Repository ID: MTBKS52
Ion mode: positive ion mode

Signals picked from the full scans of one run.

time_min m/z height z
17.94 163.993 2.4e1 -
17.94 525.709 1.1e1 -
17.95 185.989 4.0e1 -
17.95 494.814 3.8e1 -
17.95 127.969 1.7e1 -
17.95 148.476 1.4e1 -
17.96 304.899 4.1e1 -
17.96 145.976 1.5e1 -
17.96 375.804 1.3e1 -
17.97 144.987 3.5e1 -
17.97 127.974 1.7e1 -
17.97 122.969 1.2e1 -
17.97 148.972 1.1e1 -
17.97 202.013 1.0e1 -
17.97 125.475 9.1e0 -
17.97 609.649 3.3e0 -
17.98 512.826 2.9e1 -
17.98 109.024 2.1e1 -
17.98 330.804 1.3e1 -
17.98 124.956 1.0e1 -
17.99 156.975 3.1e1 -
17.99 146.980 2.1e1 -
17.99 137.988 2.1e1 -
17.99 153.996 1.2e1 -
17.99 334.781 1.0e1 -
17.99 482.721 8.1e0 -
17.99 380.789 7.1e0 -
17.99 263.873 3.7e1 -
17.99 481.729 1.6e1 -
17.99 236.946 1.0e1 -
17.99 102.014 1.0e1 -
17.99 130.018 6.1e0 -
18.00 270.890 2.7e1 -
18.00 100.510 2.0e1 -
18.00 127.460 1.8e1 -
18.00 406.794 1.8e1 -
18.01 244.876 2.6e1 -
18.01 509.713 2.5e1 -
18.01 200.424 4.1e0 -
18.02 304.895 3.4e1 -
18.02 512.817 2.7e1 -
18.03 404.799 1.3e1 -
18.04 183.994 2.8e1 -
18.04 271.890 1.6e1 -
18.04 218.868 1.0e1 -
18.04 113.017 9.1e0 -
18.04 103.957 7.1e0 -
18.05 510.707 9.1e0 -
18.05 238.377 1.4e1 -
18.05 136.465 1.3e1 -
18.05 148.475 1.2e1 -
18.06 509.719 2.7e1 -
18.06 185.927 1.2e1 -
18.07 259.892 4.4e1 -
18.07 494.821 1.7e1 -
18.07 410.784 1.3e1 -
18.07 131.938 1.1e1 -
18.07 257.898 1.1e1 -
18.08 525.710 1.4e1 -
18.09 507.737 9.1e0 -
18.09 184.923 5.1e0 -
18.10 318.801 3.3e1 -
18.10 260.886 2.0e1 -
18.10 225.881 6.3e0 -
18.10 112.020 2.3e1 -
18.10 172.002 2.3e1 -
18.10 111.519 7.1e0 -
18.10 190.978 7.1e0 -
18.10 100.960 3.9e0 -
18.11 124.960 6.1e0 -
18.12 288.891 2.4e1 -
18.12 140.958 1.8e1 -
18.12 125.475 1.0e1 -
18.13 127.455 8.2e0 -
18.13 245.875 8.1e0 -
18.13 103.971 6.1e0 -
18.14 143.968 4.1e1 -
18.14 115.972 3.9e1 -
18.14 185.985 2.9e1 -
18.15 165.449 8.1e0 -
18.15 148.971 7.1e0 -
18.16 247.876 2.3e1 -
18.16 263.868 3.5e1 -
18.16 100.511 1.7e1 -
18.17 244.873 2.7e1 -
18.17 304.900 2.6e1 -
18.17 136.461 1.3e1 -
18.17 107.958 6.1e0 -
18.18 218.874 1.4e1 -
18.18 464.729 5.4e0 -
18.19 414.749 1.7e1 -
18.19 108.965 1.1e1 -
18.21 176.978 5.1e0 -
18.21 112.962 1.9e1 -
18.21 100.017 6.1e0 -
18.21 109.027 4.1e0 -
18.22 126.974 1.3e1 -
18.22 334.785 6.1e0 -
18.23 259.901 2.8e1 -
18.23 201.008 2.5e1 -
18.23 256.893 1.8e1 -
18.23 105.966 9.1e0 -
18.24 118.946 1.3e1 -
18.24 124.956 7.1e0 -
18.24 110.526 6.1e0 -
18.25 185.986 2.9e1 -
18.25 140.961 1.6e1 -
18.25 285.890 1.3e1 -
18.25 142.827 4.1e0 -
18.26 183.993 1.0e1 -
18.26 525.721 7.1e0 -
18.26 267.872 4.1e0 -
18.27 131.972 9.1e0 -
18.27 291.871 6.9e0 -
18.27 107.071 4.1e0 -
18.27 274.339 3.0e0 -
18.27 117.935 1.5e1 -
18.27 169.972 7.8e0 -
18.27 494.817 6.1e0 -
18.27 109.022 5.1e0 -
18.27 116.971 3.0e0 -
18.28 305.899 1.9e1 -
18.28 102.094 1.1e1 -
18.29 143.967 3.5e1 -
18.29 180.987 6.1e0 -
18.29 234.871 3.8e0 -
18.31 186.965 4.3e1 -
18.31 334.875 4.6e0 -
18.32 201.009 2.4e1 -
18.32 242.887 4.5e0 -
18.33 125.964 9.1e0 -
18.34 143.965 4.0e1 -
18.34 140.959 2.0e1 -
18.34 241.885 1.4e1 -
18.34 140.996 9.8e0 -
18.34 102.957 6.1e0 -
18.35 117.938 1.9e1 -
18.35 262.865 1.4e1 -
18.35 187.955 4.1e0 -
18.36 287.893 2.2e1 -
18.37 102.097 1.3e1 -
18.37 103.970 3.0e0 -
18.38 363.797 2.0e1 -
18.38 100.508 8.1e0 -
18.38 278.923 3.0e0 -
18.39 244.875 1.1e1 -
18.40 111.971 2.1e1 -
18.40 102.947 4.5e0 -
18.41 114.973 2.2e1 -
18.42 185.987 1.8e1 -
18.42 102.091 1.3e1 -
18.43 159.976 3.4e1 -
18.43 145.934 3.0e1 -
18.43 241.892 1.6e1 -
18.43 107.948 5.6e0 -
18.43 111.025 1.3e1 -
18.43 160.993 1.2e1 -
18.43 202.015 5.1e0 -
18.46 103.962 8.1e0 -
18.46 147.943 4.1e0 -
18.48 159.971 3.6e1 -
18.48 201.012 1.5e1 -
18.48 115.976 1.6e1 -
18.49 186.963 3.2e1 -
18.49 116.959 9.1e0 -
18.49 149.957 6.1e0 -
18.50 263.874 2.1e1 -
18.50 131.971 7.1e0 -
18.50 223.988 3.0e0 -
18.52 246.872 3.6e1 -
18.52 100.935 1.6e1 -
18.52 163.944 1.0e1 -
18.53 201.009 1.7e1 -
18.53 131.938 6.8e0 -
18.54 118.945 3.9e1 -
18.54 406.790 4.1e0 -
18.55 149.022 4.1e0 -
18.56 258.890 4.2e1 -
18.56 105.973 5.1e0 -
18.57 135.951 2.1e1 -
18.57 114.969 1.7e1 -
18.58 159.974 3.1e1 -
18.58 241.893 1.8e1 -
18.58 149.028 5.1e0 -
18.59 143.964 4.4e1 -
18.59 186.962 3.0e1 -
18.59 100.936 1.8e1 -
18.59 101.941 5.1e0 -
18.60 180.990 4.1e0 -
18.62 246.866 3.0e1 -
18.62 160.992 1.6e1 -
18.62 363.789 1.0e1 -
18.63 128.955 3.5e1 -
18.63 102.095 1.7e1 -
18.63 107.069 5.1e0 -
18.65 140.960 1.2e1 -
18.65 217.870 8.5e0 -
18.65 101.971 6.1e0 -
18.65 142.966 3.4e1 -
18.66 114.972 1.9e1 -
